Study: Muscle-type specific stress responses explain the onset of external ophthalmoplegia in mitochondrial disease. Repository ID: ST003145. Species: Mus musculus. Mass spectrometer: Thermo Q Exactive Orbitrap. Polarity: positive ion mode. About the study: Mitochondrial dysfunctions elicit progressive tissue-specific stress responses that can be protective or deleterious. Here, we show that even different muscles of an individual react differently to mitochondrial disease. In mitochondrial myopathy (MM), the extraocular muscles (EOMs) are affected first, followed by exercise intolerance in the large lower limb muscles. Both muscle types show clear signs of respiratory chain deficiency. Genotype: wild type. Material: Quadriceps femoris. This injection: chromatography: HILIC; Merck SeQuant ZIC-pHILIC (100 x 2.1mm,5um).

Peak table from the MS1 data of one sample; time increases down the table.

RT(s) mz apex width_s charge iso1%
263 276.181 1.7e6 15 1 16
263 194.085 1.6e6 73 1 10
263 129.055 4.2e5 14 - -
263 179.118 3.8e5 14 - -
263 191.049 2.5e5 18 - -
263 193.134 2.0e5 75 - -
263 88.022 1.5e5 15 - -
263 218.046 1.4e5 13 - -
263 376.223 1.4e5 21 - -
263 70.065 1.3e5 15 - -
263 136.076 1.2e5 42 - -
263 220.032 1.2e5 14 - -
263 148.074 1.0e5 15 - -
263 144.132 9.1e4 9 - -
263 389.203 8.6e4 33 - -
264 234.077 1.3e6 44 - -
264 309.184 2.4e5 28 - -
264 329.005 1.6e5 79 - -
264 191.029 1.4e5 14 - -
264 335.208 1.1e5 20 - -
264 260.149 1.0e5 19 - -
264 281.136 9.3e4 33 - -
264 292.129 8.7e4 26 - -
265 86.096 1.2e6 20 - -
265 162.112 2.5e5 15 - -
268 295.140 8.7e5 18 1 14
268 340.162 1.1e5 15 - -
268 231.084 8.8e4 13 - -
268 257.150 8.4e4 21 - -
269 114.066 1.5e6 29 - -
269 276.269 6.9e5 38 - -
269 261.121 1.9e5 49 - -
269 87.100 1.1e5 14 - -
269 212.105 9.3e4 44 - -
270 132.066 7.7e5 21 - -
270 90.055 7.4e5 21 - -
270 152.071 9.6e4 31 - -
271 82.053 1.6e6 6 - -
271 59.061 7.1e5 69 - -
271 182.048 3.7e5 25 - -
